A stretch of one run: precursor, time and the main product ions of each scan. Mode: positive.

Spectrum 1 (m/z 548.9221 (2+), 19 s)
# STRONG (>20%)
80.949 104.993 128.954 186.995 244.954 268.999
# WEAK (<20%)
162.951 191.041 220.909 268.915

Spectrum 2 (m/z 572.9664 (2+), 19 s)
# STRONG (>20%)
80.949 104.993 128.954 186.995 244.954 268.998
# WEAK (<20%)
162.951 268.915 292.959 503.732

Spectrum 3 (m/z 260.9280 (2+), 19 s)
# STRONG (>20%)
62.983 96.922
# WEAK (<20%)
80.949 82.946 120.966

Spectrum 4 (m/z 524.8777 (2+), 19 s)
# STRONG (>20%)
80.949 104.993 128.954 186.995 244.954
# WEAK (<20%)
162.951 220.910 268.998 409.738 493.955

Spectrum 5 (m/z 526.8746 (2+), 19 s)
# STRONG (>20%)
80.949 82.946 104.993 128.954 186.995 244.954 246.950
# WEAK (<20%)
162.951 220.909 222.906

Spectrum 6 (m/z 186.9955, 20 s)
# STRONG (>20%)
104.993

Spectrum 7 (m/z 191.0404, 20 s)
# STRONG (>20%)
191.040
# WEAK (<20%)
62.983 167.056 173.030

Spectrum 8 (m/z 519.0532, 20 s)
# STRONG (>20%)
191.040
# WEAK (<20%)
80.949 96.922 128.954 191.077 213.023 231.033 295.026 342.770 433.700

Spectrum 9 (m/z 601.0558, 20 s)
# STRONG (>20%)
128.954 191.040 191.077 295.026
# WEAK (<20%)
80.949 96.922 144.928 231.033 273.044 429.932

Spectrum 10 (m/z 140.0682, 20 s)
# STRONG (>20%)
74.097 140.068
# WEAK (<20%)
114.089 116.986

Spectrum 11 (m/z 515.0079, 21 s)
# STRONG (>20%)
104.993 128.954 186.995 268.998

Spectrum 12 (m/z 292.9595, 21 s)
# STRONG (>20%)
128.954

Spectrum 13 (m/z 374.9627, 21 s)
# STRONG (>20%)
128.954

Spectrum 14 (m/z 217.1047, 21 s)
# STRONG (>20%)
217.105
# WEAK (<20%)
96.978 134.019 135.003 176.041 176.066

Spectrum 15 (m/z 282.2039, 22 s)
# STRONG (>20%)
250.177 282.204
# WEAK (<20%)
80.949 112.067 200.040

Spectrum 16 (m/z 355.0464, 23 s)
# STRONG (>20%)
191.040 191.076
# WEAK (<20%)
62.983 73.047 80.949 91.058 128.954 213.023 231.033 285.010

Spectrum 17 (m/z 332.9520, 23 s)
# STRONG (>20%)
128.954
# WEAK (<20%)
144.928 191.040

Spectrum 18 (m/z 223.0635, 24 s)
# STRONG (>20%)
80.949 82.946 104.993 223.063
# WEAK (<20%)
91.058 127.927 190.198 191.104 207.033 221.178

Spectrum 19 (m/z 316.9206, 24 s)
# STRONG (>20%)
128.954
# WEAK (<20%)
62.086 151.164 154.969 212.971 234.917

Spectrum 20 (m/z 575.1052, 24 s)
# STRONG (>20%)
104.993 128.954 186.995 246.951 247.004 268.999
# WEAK (<20%)
82.945 292.959 316.921 393.851

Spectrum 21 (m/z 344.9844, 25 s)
# STRONG (>20%)
104.993 128.954 262.981
# WEAK (<20%)
62.983 78.949 81.927 181.008 259.224 285.037 327.824

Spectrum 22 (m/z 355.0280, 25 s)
# STRONG (>20%)
91.058 128.954 191.040 191.077 285.009
# WEAK (<20%)
62.982 111.898 146.150 174.016 239.975

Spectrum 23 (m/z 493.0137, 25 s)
# STRONG (>20%)
104.993 128.954 186.996 247.004
# WEAK (<20%)
82.946 162.832 167.066 246.951

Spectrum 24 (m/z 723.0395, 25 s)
# STRONG (>20%)
91.028 104.994 112.935 144.984 176.077 226.988 268.997 352.318 360.057 699.410

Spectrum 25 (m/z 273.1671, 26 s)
# STRONG (>20%)
191.040 191.076 273.166
# WEAK (<20%)
150.010 184.082 271.234

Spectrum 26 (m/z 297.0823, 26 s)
# STRONG (>20%)
281.052 283.031
# WEAK (<20%)
53.901 58.894 91.058 107.116 112.004 132.987 266.848

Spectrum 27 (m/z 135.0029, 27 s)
# STRONG (>20%)
72.067 79.055 93.037 93.071 135.003

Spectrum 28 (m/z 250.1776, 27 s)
# STRONG (>20%)
250.178
# WEAK (<20%)
85.094 92.920 116.927 226.783 227.022 247.012

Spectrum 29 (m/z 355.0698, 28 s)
# STRONG (>20%)
91.058 128.954 191.040 191.077 263.781 285.009
# WEAK (<20%)
81.899 153.953 247.765 250.000

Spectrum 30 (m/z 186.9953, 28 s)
# STRONG (>20%)
104.993

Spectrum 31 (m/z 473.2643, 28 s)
# STRONG (>20%)
59.061

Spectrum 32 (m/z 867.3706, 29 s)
# STRONG (>20%)
453.166
# WEAK (<20%)
128.953 155.901 260.995 279.697

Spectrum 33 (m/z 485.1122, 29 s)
# STRONG (>20%)
485.113
# WEAK (<20%)
95.912 108.119 113.014 262.843

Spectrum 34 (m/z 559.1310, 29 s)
# STRONG (>20%)
62.983 144.985 186.995 226.988 268.998 559.134
# WEAK (<20%)
57.986 61.043 154.820

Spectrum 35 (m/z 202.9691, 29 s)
# STRONG (>20%)
62.983 119.019 137.029 179.076
# WEAK (<20%)
104.039 120.966 133.951 161.042 161.066 179.053

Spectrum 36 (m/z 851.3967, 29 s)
# STRONG (>20%)
437.193
# WEAK (<20%)
64.937 94.987 98.116 163.910 247.887 448.690

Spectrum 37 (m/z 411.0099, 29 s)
# STRONG (>20%)
104.993 247.004
# WEAK (<20%)
52.993 53.942 118.004 128.954 144.923 186.996 280.778

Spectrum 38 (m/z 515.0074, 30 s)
# STRONG (>20%)
104.993 186.995 268.998
# WEAK (<20%)
128.954

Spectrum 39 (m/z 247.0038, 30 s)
# STRONG (>20%)
82.946 104.993
# WEAK (<20%)
124.087

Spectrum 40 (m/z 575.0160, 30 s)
# STRONG (>20%)
69.910 104.993 128.954 129.892 186.996 247.004 329.006
# WEAK (<20%)
62.040

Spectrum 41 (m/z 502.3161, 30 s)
# STRONG (>20%)
88.113 151.090 498.597
# WEAK (<20%)
87.975 225.046

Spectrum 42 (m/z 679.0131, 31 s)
# STRONG (>20%)
104.993 186.995 268.998
# WEAK (<20%)
87.940 109.979 322.172 375.334 458.109 462.777 548.882

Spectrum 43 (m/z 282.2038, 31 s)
# STRONG (>20%)
250.178
# WEAK (<20%)
59.924 102.038 129.893

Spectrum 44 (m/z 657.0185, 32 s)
# STRONG (>20%)
87.918 104.993 221.141 247.005 269.000 329.008

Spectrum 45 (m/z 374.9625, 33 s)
# STRONG (>20%)
128.954
# WEAK (<20%)
51.594 86.871 125.109 144.438 236.683

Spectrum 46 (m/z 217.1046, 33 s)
# STRONG (>20%)
217.105
# WEAK (<20%)
65.968 117.028 148.888 160.116

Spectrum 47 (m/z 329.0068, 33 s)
# STRONG (>20%)
104.993
# WEAK (<20%)
128.953 247.004

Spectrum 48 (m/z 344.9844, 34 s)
# STRONG (>20%)
104.993
# WEAK (<20%)
95.072 183.145 197.175 202.830 261.031 262.982 296.100

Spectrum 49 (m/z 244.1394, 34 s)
# STRONG (>20%)
119.019 137.030 142.035 160.046 161.066 179.076
# WEAK (<20%)
101.009 161.040 173.874 184.083

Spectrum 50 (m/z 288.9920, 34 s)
# STRONG (>20%)
64.978 104.993 206.990 240.751
# WEAK (<20%)
70.894 141.144

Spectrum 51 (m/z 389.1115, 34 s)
# STRONG (>20%)
54.073 70.968 81.079 104.993 223.063

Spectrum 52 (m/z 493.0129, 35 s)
# STRONG (>20%)
104.993 186.995 247.004
# WEAK (<20%)
58.925 92.952 128.953 168.841 299.853 389.225

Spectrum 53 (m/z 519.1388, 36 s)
# STRONG (>20%)
128.954 186.083 212.207 314.286 393.015 400.685 411.007

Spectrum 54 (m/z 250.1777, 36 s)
# STRONG (>20%)
197.246 208.905 227.021 250.178

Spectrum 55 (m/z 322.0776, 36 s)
# STRONG (>20%)
281.051 299.062
# WEAK (<20%)
66.985 231.148 283.030

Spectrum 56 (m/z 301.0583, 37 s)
# STRONG (>20%)
101.079 121.047 199.937 301.060

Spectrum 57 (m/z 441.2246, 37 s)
# STRONG (>20%)
55.896 55.975 55.985 103.892 120.014 375.754 441.223

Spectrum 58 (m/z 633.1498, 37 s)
# STRONG (>20%)
152.911 194.848 322.119 458.177 544.680 582.876

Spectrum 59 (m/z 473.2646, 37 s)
# STRONG (>20%)
59.061

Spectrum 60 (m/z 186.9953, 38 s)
# STRONG (>20%)
104.993

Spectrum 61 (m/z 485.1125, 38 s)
# STRONG (>20%)
120.081 240.843 427.800 427.865 485.112

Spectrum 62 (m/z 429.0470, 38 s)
# STRONG (>20%)
55.375 58.242 116.581 141.032 169.158

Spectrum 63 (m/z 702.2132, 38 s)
# STRONG (>20%)
84.980 98.062 103.060 168.152 212.982 359.024 373.371 633.221 652.663 672.637

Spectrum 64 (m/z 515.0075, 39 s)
# STRONG (>20%)
104.993 186.995 268.998
# WEAK (<20%)
97.884 302.071

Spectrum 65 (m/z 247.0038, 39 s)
# STRONG (>20%)
104.993
# WEAK (<20%)
82.946 124.087 135.961 245.223

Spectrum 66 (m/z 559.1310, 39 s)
# STRONG (>20%)
69.914 142.876 345.154 559.133

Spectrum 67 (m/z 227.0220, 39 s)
# STRONG (>20%)
62.983 121.016 144.032
# WEAK (<20%)
139.027 144.984 162.043 163.064 167.055 181.074 227.020

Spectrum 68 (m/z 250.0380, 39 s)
# STRONG (>20%)
61.062 126.159 227.021 227.042 229.003

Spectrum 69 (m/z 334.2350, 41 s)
# STRONG (>20%)
128.954 152.819 188.953 240.070

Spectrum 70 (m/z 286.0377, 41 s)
# STRONG (>20%)
103.993 226.043 269.269 282.833

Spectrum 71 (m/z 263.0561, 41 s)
# STRONG (>20%)
104.993 119.019 137.029 161.066 179.076 263.056
# WEAK (<20%)
61.966 120.043

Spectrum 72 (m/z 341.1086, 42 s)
# STRONG (>20%)
299.062
# WEAK (<20%)
63.888 192.218 195.038 246.822 281.050

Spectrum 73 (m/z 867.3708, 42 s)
# STRONG (>20%)
552.952 595.230 697.857 741.454

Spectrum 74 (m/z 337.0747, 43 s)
# STRONG (>20%)
337.075
# WEAK (<20%)
54.918 57.360 79.213 90.722 91.634 91.641 148.057

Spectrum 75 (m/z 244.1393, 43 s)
# STRONG (>20%)
119.019 137.030 142.035 160.045 161.066 179.076
# WEAK (<20%)
101.009 161.042 179.039 184.082

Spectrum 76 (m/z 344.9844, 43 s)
# STRONG (>20%)
104.993 262.981
# WEAK (<20%)
61.939 261.031 265.049

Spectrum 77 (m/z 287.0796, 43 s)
# STRONG (>20%)
62.983 101.037 104.993 148.892 154.161 204.994 227.022 227.041 229.003 247.011

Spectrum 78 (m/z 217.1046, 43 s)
# STRONG (>20%)
217.105
# WEAK (<20%)
120.870 130.858 136.818

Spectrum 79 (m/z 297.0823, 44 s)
# STRONG (>20%)
91.058 281.051 283.030
# WEAK (<20%)
73.048 225.043 265.020 266.999

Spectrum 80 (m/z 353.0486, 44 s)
# STRONG (>20%)
73.025 99.107 110.846 128.954 174.116 329.324 339.800

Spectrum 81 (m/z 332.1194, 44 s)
# STRONG (>20%)
223.064 225.043
# WEAK (<20%)
65.884 160.076 199.148 258.802 259.923

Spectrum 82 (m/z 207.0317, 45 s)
# STRONG (>20%)
74.014 114.908 142.035 143.037 161.046 164.832

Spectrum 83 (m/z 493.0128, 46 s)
# STRONG (>20%)
57.948 74.057 90.010 104.993 247.004 283.194

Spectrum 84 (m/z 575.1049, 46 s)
# STRONG (>20%)
68.025 104.993 247.005 512.297

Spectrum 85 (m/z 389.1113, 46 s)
# STRONG (>20%)
92.129 104.992 110.109 237.275

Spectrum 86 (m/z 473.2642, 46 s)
# STRONG (>20%)
59.061

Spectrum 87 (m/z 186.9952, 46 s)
# STRONG (>20%)
104.993
# WEAK (<20%)
145.097

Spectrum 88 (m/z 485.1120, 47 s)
# STRONG (>20%)
69.890 90.960 217.761 399.191 485.111

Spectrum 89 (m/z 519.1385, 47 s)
# STRONG (>20%)
73.663 90.261 91.272 92.161 94.216 167.057 400.488 437.192

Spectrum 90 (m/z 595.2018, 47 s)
# STRONG (>20%)
55.056 59.061 457.908 486.921

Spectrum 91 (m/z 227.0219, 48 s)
# STRONG (>20%)
62.983 121.017 139.027 144.032 162.043 163.063 227.022
# WEAK (<20%)
128.036 167.056 181.074

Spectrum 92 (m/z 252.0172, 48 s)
# STRONG (>20%)
130.901 169.807 193.022 247.013

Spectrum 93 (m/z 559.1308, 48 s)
# STRONG (>20%)
128.126 246.125 259.159 318.303 322.853 337.972 446.661 559.131

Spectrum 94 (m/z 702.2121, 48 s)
# STRONG (>20%)
56.519 62.847 67.014 68.243 94.404 360.337 404.640 539.983

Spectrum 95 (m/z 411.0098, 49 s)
# STRONG (>20%)
104.993 247.004
# WEAK (<20%)
51.483 56.783 94.186 126.652 128.953

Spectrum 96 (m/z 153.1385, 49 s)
# STRONG (>20%)
153.138
# WEAK (<20%)
107.086

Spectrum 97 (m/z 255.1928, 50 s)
# STRONG (>20%)
90.040 104.993 138.957 255.192

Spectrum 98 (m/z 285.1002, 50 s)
# STRONG (>20%)
225.043 225.062 227.040
# WEAK (<20%)
74.990 83.901 156.803 193.052 224.064 227.021 229.021

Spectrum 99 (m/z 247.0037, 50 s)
# STRONG (>20%)
104.993
# WEAK (<20%)
75.943 80.849 99.564 106.301 111.166 111.824 124.498 217.569 239.248

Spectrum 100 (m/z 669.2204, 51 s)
# STRONG (>20%)
59.061 90.935 144.071 241.070 259.131 345.035 428.741 549.300

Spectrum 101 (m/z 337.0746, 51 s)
# STRONG (>20%)
337.075
# WEAK (<20%)
59.034 130.135 231.003 332.033

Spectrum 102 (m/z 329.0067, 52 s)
# STRONG (>20%)
104.993
# WEAK (<20%)
53.136 56.383 74.268 88.582 125.461 227.022 246.336 247.004

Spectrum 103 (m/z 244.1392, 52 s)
# STRONG (>20%)
119.019 137.029 142.035 160.045 161.066 179.076
# WEAK (<20%)
101.009 179.039 184.082 202.093

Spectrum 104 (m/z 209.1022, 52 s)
# STRONG (>20%)
135.080 167.055
# WEAK (<20%)
52.956 65.908 84.076 85.878 149.023 149.045

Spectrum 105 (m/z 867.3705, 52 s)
# STRONG (>20%)
80.533 81.946 111.607 202.905 301.492 695.108

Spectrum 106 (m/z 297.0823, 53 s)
# STRONG (>20%)
91.058 281.051 283.030
# WEAK (<20%)
73.048 88.913 124.912 214.221 225.043 266.999

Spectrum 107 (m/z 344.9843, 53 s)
# STRONG (>20%)
104.993 261.030 262.982
# WEAK (<20%)
71.917 111.960 305.760

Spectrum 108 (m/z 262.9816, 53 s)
# STRONG (>20%)
104.993 119.019 137.029 161.066 179.076
# WEAK (<20%)
68.958 76.000 103.925 105.114

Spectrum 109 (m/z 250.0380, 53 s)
# STRONG (>20%)
78.972 109.024 156.180 219.047 227.022 229.001

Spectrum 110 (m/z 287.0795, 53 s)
# STRONG (>20%)
62.983 104.993 204.993 227.020 227.041

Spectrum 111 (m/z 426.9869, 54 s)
# STRONG (>20%)
61.968 87.987 94.075 104.993 205.177 262.982

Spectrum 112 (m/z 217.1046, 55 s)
# STRONG (>20%)
217.104
# WEAK (<20%)
60.023 72.077 153.044 188.800

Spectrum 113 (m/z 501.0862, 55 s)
# STRONG (>20%)
54.957 56.426 68.975 80.157 83.897

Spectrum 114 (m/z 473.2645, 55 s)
# STRONG (>20%)
59.061

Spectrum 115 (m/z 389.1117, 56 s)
# STRONG (>20%)
77.993 82.774 92.162 104.325 104.993 117.774 159.492 173.343 216.364 360.578

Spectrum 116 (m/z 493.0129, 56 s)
# STRONG (>20%)
52.034 104.993 247.004 462.100

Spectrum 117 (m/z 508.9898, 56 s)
# STRONG (>20%)
66.813 77.235 79.740 99.339 104.993 119.529 230.794 242.539 267.448 323.713

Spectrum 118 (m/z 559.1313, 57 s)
# STRONG (>20%)
128.919 153.819 211.043 345.289 559.133

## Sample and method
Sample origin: Homo sapiens
Mass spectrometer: Thermo Scientific Q Exactive Orbitrap
This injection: material: cerebrospinal fluid; time: run-in start (before transplantation); treatment: intracerebroventricular transplantation of allogeneic neural stem cells; method: lipidomics positive mode; clinical group: secondary progressive multiple sclerosis; time group: START
Dataset: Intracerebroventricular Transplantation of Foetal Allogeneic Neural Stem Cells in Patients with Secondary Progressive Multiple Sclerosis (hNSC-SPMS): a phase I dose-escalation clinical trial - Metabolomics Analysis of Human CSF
